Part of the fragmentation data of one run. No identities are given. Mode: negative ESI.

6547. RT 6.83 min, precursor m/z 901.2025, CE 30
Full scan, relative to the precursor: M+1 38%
mass/charge  Rel. Int.
=========================
112.9862     8.9
113.0253     8.1
114.9348     39.3
116.9291     100.0
152.9965     17.4
190.9602     9.7
255.2372     12.6
363.2671     9.0
381.3799     9.2
495.0865     24.1
515.0921     17.7
521.5356     9.2
535.0994     18.0
555.1038     25.9
575.1110     27.1
595.1199     23.1
599.2148     9.4
615.1274     17.0
635.1332     17.2
655.1291     10.9
675.1315     17.9
695.1510     15.6
749.4548     15.2
750.4556     46.1
751.4535     13.3
768.4712     15.1
840.5131     11.8

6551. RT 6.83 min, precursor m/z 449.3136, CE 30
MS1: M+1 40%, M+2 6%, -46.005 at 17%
mass/charge  Rel. Int.
=========================
53.0040      6.2
78.9594      6.7
116.0724     14.0
159.0856     19.3
225.0067     8.0
269.0354     32.7
270.0363     31.6
271.0328     100.0
331.2676     7.4
389.3064     6.5
391.2168     64.9
392.2241     8.9
403.1349     6.5
414.1937     15.1

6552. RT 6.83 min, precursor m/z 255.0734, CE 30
mass/charge  Rel. Int.
=========================
53.5615      94.4
62.2846      100.0
116.6425     80.1

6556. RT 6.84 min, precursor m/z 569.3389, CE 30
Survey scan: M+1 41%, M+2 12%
mass/charge  Rel. Int.
=========================
391.2352     100.0
392.2375     12.5
505.3220     2.8
523.3328     4.7

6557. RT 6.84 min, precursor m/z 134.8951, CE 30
mass/charge  Rel. Int.
=========================
134.0474     0.8
134.8681     4.1
134.8952     100.0
134.9384     0.5

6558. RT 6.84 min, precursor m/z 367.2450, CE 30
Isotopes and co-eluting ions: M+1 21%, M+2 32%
mass/charge  Rel. Int.
=========================
119.5852     100.0

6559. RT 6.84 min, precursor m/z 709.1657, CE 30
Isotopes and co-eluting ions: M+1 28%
mass/charge  Rel. Int.
=========================
116.9289     24.5
152.9969     47.0
171.0074     24.8
241.2187     100.0
242.2221     67.1
253.2176     42.8
255.2333     79.2
256.2369     27.8
274.8809     25.5
277.2196     33.0
279.2343     81.5
281.2480     21.8
362.7738     22.5
388.9700     75.4
390.9629     42.7
391.2386     25.2
443.0914     28.7
513.1694     25.1
541.2561     83.7
583.2983     91.6
655.3351     30.5

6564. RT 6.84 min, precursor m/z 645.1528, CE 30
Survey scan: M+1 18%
mass/charge  Rel. Int.
=========================
96.9708      3.1
117.9290     2.5
152.9965     8.6
227.2033     3.8
227.9303     2.7
255.2336     6.4
276.9153     3.3
279.2354     4.7
365.3425     2.7
391.2373     3.0
399.0833     3.3
508.3235     3.2
511.1728     10.6
512.1720     28.2
513.1679     27.9
569.8246     2.6
627.5229     100.0

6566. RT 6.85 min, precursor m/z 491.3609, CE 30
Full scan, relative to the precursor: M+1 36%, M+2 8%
mass/charge  Rel. Int.
=========================
96.9605      2.5
331.2663     3.2
395.3926     3.3
433.2649     100.0
434.2675     14.2
445.3578     2.8

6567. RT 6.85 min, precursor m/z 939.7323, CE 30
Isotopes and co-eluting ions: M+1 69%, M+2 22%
mass/charge  Rel. Int.
=========================
116.9287     100.0
255.2318     26.0
279.2342     28.0
463.1815     20.7
528.1895     22.3
543.2153     28.7
771.1522     19.4
802.0313     25.4

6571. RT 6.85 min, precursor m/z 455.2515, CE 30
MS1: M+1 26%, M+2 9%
mass/charge  Rel. Int.
=========================
391.2356     100.0
392.2376     10.0
409.2462     94.9
410.2483     9.2

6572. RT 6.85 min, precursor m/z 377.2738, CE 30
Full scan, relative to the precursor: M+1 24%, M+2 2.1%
mass/charge  Rel. Int.
=========================
125.1263     76.1
239.1214     73.2
283.2651     99.0
353.3255     100.0

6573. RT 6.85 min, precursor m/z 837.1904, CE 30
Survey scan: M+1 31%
mass/charge  Rel. Int.
=========================
116.9291     80.5
152.9966     46.5
225.0081     31.1
241.0132     41.8
255.2341     25.1
256.2355     16.2
259.0243     20.9
269.2499     100.0
281.2500     35.5
282.2526     27.3
283.2645     60.7
284.2685     30.4
405.2435     30.1
471.0855     17.4
491.0898     21.4
511.0947     17.9
531.1043     23.4
551.1090     35.1
571.1176     22.9
611.1298     23.0
631.1337     17.2
704.2375     24.5
722.2423     24.8
723.2457     18.2
785.6597     19.6
786.6675     29.9
818.3201     26.7
819.3221     34.1

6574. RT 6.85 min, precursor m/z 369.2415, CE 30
mass/charge  Rel. Int.
=========================
168.9904     83.1
323.1554     66.9
323.3338     100.0
351.2943     28.4

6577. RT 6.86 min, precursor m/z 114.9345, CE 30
mass/charge  Rel. Int.
=========================
97.9317      2.2
114.9346     100.0

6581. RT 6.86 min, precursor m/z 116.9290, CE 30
mass/charge  Rel. Int.
=========================
99.9262      2.0
116.9290     100.0

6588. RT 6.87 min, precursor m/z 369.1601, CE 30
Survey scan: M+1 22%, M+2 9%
mass/charge  Rel. Int.
=========================
66.0395      44.9
139.0175     51.2
323.3317     100.0

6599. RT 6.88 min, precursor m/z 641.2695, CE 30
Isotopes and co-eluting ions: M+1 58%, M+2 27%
mass/charge  Rel. Int.
=========================
68.8974      3.7
116.9289     100.0
117.9302     7.1
132.9447     4.8
175.8031     4.0
340.3319     6.3
382.3679     7.3
383.3744     12.0
384.3768     9.0
395.3762     7.6
396.3793     7.2
450.3130     4.5
463.1010     6.1
463.2756     86.8
464.2798     12.0
471.2154     10.4
505.3223     75.5
506.3268     14.6
507.3181     5.9
508.3285     8.6
585.2978     7.9
594.5493     12.3

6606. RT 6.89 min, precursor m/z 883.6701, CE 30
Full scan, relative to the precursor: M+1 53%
mass/charge  Rel. Int.
=========================
116.9291     7.4
152.9964     4.5
168.0433     9.2
196.8957     5.1
255.2341     5.4
279.2329     14.7
281.2498     4.6
283.2650     17.5
284.2681     4.7
299.2035     3.8
303.2344     4.9
331.2662     15.8
332.2699     9.1
333.2812     12.9
518.1992     4.3
533.2231     5.9
583.2086     6.0
625.2583     12.6
626.2576     3.5
705.5007     100.0
706.5034     23.5
713.1343     4.0
715.1308     5.5
819.5856     22.8
820.5865     7.2
823.6743     21.0
824.6756     4.0
829.2134     3.3

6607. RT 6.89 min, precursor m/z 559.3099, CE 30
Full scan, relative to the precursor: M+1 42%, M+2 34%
mass/charge  Rel. Int.
=========================
89.0514      16.2
98.9594      16.1
136.1533     15.3
227.2021     24.7
233.8947     18.3
266.0522     15.8
391.2368     100.0
446.4298     18.7

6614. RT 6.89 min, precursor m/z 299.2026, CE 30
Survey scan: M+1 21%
mass/charge  Rel. Int.
=========================
282.9941     0.9
299.2028     100.0

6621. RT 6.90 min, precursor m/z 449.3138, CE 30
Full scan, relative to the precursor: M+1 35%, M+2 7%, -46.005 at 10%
mass/charge  Rel. Int.
=========================
159.0855     15.8
269.0351     40.5
270.0362     29.1
271.0325     100.0
353.3414     7.3
387.3254     12.3
389.3071     10.5
391.2172     94.6
392.2183     7.5
403.3115     7.7
414.1911     7.2

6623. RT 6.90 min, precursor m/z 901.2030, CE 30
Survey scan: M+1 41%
mass/charge  Rel. Int.
=========================
101.0247     10.8
114.9347     29.2
116.9290     100.0
152.9966     7.4
227.2020     7.0
241.2194     7.8
255.2341     10.3
279.2330     11.4
398.2235     7.5
415.0508     7.4
469.2136     10.9
495.0872     7.8
515.0899     10.2
535.1014     6.7
555.0989     17.4
575.1097     14.8
583.3062     7.0
595.1152     14.8
615.1223     11.2
635.1260     9.7
655.1244     10.6
675.1386     7.8
747.4526     8.9
749.4601     15.4
750.4567     31.2
768.4751     9.9
840.5173     16.0
841.5165     13.9

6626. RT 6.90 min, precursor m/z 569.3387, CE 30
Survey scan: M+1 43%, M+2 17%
mass/charge  Rel. Int.
=========================
391.2352     100.0
392.2375     12.1
505.3234     2.9
523.3329     4.6

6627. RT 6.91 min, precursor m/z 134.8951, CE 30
mass/charge  Rel. Int.
=========================
134.0477     0.7
134.8681     3.9
134.8952     100.0
134.9222     0.8

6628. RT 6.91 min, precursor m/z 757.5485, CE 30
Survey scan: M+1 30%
mass/charge  Rel. Int.
=========================
99.9258      3.3
116.9289     100.0
117.9290     15.9
152.9963     8.6
255.2338     2.2
279.2339     12.3
280.2371     4.5
281.2494     11.6
339.3279     13.9
340.3324     3.9
423.4221     2.5
424.4254     2.7
625.2575     13.8
626.2652     3.2

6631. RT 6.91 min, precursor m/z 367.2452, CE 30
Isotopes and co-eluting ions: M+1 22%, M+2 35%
mass/charge  Rel. Int.
=========================
137.0004     3.1
301.6808     3.0
309.1032     14.4
349.1702     100.0
350.1724     10.9

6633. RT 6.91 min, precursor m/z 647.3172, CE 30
mass/charge  Rel. Int.
=========================
78.9594      12.4
96.9699      2.8
152.9964     30.9
241.2183     3.1
255.2337     100.0
256.2364     3.6
346.9214     5.6
388.9690     8.6
391.2267     8.1
409.2374     5.5
461.0077     3.9
469.2125     13.9
583.3006     8.5
628.5247     17.9
629.5248     8.0

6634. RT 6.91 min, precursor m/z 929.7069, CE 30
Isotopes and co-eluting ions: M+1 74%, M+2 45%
mass/charge  Rel. Int.
=========================
99.9263      5.9
116.9290     100.0
117.9293     4.4
255.2347     2.4

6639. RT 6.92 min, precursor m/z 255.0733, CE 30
mass/charge  Rel. Int.
=========================
173.6329     100.0
177.3605     88.4
210.7322     90.5

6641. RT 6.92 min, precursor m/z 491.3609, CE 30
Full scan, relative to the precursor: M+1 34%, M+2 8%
mass/charge  Rel. Int.
=========================
331.2685     3.7
395.3913     2.9
433.2643     100.0
434.2665     10.0

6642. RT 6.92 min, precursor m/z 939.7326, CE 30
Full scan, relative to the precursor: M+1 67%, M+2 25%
mass/charge  Rel. Int.
=========================
116.9295     100.0
279.2348     23.4
299.2029     97.1
299.2549     28.8
300.2074     18.5
429.4370     17.2
543.2117     32.4
567.9521     19.4
623.2045     22.1
788.8385     20.8

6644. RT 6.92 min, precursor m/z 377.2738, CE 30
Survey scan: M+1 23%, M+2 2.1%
mass/charge  Rel. Int.
=========================
54.3913      42.3
69.6065      58.2
73.4927      41.7
295.0999     100.0
310.1213     96.2

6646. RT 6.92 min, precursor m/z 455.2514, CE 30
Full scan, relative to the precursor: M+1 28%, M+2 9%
mass/charge  Rel. Int.
=========================
391.2354     100.0
392.2383     11.1
409.2461     94.3
410.2479     10.3

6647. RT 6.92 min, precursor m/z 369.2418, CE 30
mass/charge  Rel. Int.
=========================
75.9151      31.2
168.9895     78.7
267.1075     37.0
323.1562     91.1
323.3340     100.0

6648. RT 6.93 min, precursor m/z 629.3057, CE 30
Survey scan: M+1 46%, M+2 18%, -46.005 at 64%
mass/charge  Rel. Int.
=========================
255.2348     3.0
295.2657     2.0
296.2687     2.0
297.2448     3.9
461.0993     45.7
462.1023     9.8
575.1910     2.8
583.1783     2.4
583.2997     100.0
584.3019     20.7

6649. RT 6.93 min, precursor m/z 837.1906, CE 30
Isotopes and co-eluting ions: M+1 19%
mass/charge  Rel. Int.
=========================
93.0559      23.2
116.9288     83.8
117.9289     15.7
152.9961     35.5
225.0086     58.8
241.0114     37.2
255.2327     44.5
269.2488     100.0
279.2337     22.4
281.2477     35.6
282.2513     17.4
283.2615     42.1
284.2670     25.6
405.2433     46.8
471.0809     15.3
491.0867     21.8
511.0936     18.3
531.1025     17.7
551.1059     16.8
559.2607     40.4
631.1304     20.7
704.2285     18.7
722.2444     22.0
723.2413     21.8
747.4548     23.3
786.6617     15.8
818.3234     38.5
819.3185     32.9

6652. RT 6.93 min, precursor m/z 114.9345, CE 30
mass/charge  Rel. Int.
=========================
71.0141      0.7
97.9317      2.5
114.9345     100.0

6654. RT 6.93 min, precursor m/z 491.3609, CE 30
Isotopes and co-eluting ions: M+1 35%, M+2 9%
mass/charge  Rel. Int.
=========================
96.9606      14.5
203.0196     8.4
282.6951     8.6
434.2641     45.0
435.2642     100.0

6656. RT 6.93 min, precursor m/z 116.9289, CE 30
mass/charge  Rel. Int.
=========================
99.9262      2.0
116.9290     100.0

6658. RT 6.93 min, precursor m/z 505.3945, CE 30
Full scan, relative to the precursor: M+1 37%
mass/charge  Rel. Int.
=========================
56.1560      4.1
96.9604      2.2
505.3950     100.0

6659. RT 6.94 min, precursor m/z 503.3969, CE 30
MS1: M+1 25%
mass/charge  Rel. Int.
=========================
71.2730      69.3
101.3726     79.0
109.3456     100.0
134.5975     70.7
168.5845     73.4
279.2207     84.5

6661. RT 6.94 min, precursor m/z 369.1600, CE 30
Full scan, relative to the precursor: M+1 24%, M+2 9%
mass/charge  Rel. Int.
=========================
168.9902     67.2
209.0686     37.5
323.1549     71.5
323.3346     100.0

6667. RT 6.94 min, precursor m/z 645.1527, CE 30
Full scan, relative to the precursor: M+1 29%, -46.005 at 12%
mass/charge  Rel. Int.
=========================
116.9297     3.1
152.9967     8.9
255.2342     5.2
279.2346     4.6
301.8744     2.3
391.2386     4.4
511.1687     10.9
512.1713     25.8
513.1690     18.2
532.1283     2.4
564.5142     2.6
626.2593     3.5
627.5231     100.0
627.6560     3.9

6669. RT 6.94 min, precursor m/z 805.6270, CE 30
mass/charge  Rel. Int.
=========================
152.9961     2.5
168.0436     4.5
224.0696     2.2
241.0126     2.4
253.2187     4.6
255.2338     36.5
256.2370     13.0
279.2348     2.1
281.2495     78.0
282.2529     37.8
283.2640     8.7
480.3126     2.5
481.3162     2.5
627.5235     100.0
628.5261     19.1
745.5623     2.2
759.6197     5.7

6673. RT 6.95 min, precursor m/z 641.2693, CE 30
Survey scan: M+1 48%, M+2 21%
mass/charge  Rel. Int.
=========================
116.9290     100.0
117.9294     5.4
130.9430     3.4
267.2355     3.9
268.2373     3.3
269.2406     3.0
374.1694     3.0
382.3641     3.8
383.3745     7.7
384.3778     7.6
395.3726     5.2
396.3742     4.7
433.0495     2.8
463.1014     3.4
463.2748     72.8
464.2781     6.5
470.2163     6.0
471.2157     7.9
505.3229     57.5
506.3225     9.2
507.3272     4.5
508.3255     7.8
585.3052     3.6
594.5618     4.8

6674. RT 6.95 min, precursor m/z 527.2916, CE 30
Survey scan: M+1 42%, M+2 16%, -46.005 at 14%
mass/charge  Rel. Int.
=========================
116.9290     11.4
391.1698     2.0
391.2355     100.0
391.3024     2.4
392.2386     15.6
393.2333     3.7
394.2376     6.4
463.2749     5.4
465.2579     4.2
481.2873     5.4

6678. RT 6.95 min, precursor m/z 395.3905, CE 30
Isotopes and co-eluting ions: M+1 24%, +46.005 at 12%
mass/charge  Rel. Int.
=========================
177.0940     1.0
395.3913     100.0

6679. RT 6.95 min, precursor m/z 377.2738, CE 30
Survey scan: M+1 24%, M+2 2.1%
mass/charge  Rel. Int.
=========================
175.0668     43.0
281.7019     47.9
283.2633     57.8
295.0993     100.0

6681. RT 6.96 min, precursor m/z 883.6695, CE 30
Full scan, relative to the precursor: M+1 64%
mass/charge  Rel. Int.
=========================
116.9290     9.5
152.9966     3.9
168.0438     5.8
196.8954     3.7
241.0125     3.4
255.2354     4.5
279.2337     13.2
281.2506     3.6
283.2650     13.4
284.2676     2.5
303.2328     4.6
331.2652     10.2
332.2697     6.4
333.2816     9.2
518.1964     4.8
533.2191     6.6
583.2077     7.6
625.2563     12.3
626.2610     3.3
705.5009     100.0
706.5031     24.2
713.1363     3.8
715.1324     5.9
819.5878     23.9
820.5880     7.0
823.6729     15.5
824.6694     2.9
829.2184     3.0

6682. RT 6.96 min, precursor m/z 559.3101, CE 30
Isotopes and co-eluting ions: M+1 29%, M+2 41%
mass/charge  Rel. Int.
=========================
88.0562      18.5
92.9128      17.1
112.9577     18.1
227.2035     35.8
391.2328     100.0
392.2399     22.8
410.2953     19.2

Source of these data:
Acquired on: Thermo Orbitrap Exploris 120
Sample: strain: isolate BR2; method: negative ion mode; group: thermophile; material: sterilized milk culture; treatment: thermophilic isolate inoculated, 55 C for 48 hours; chromatography: Reversed phase; ACQUITY UPLC HSS T3 (150 x 2.1mm,1.8um)
Project: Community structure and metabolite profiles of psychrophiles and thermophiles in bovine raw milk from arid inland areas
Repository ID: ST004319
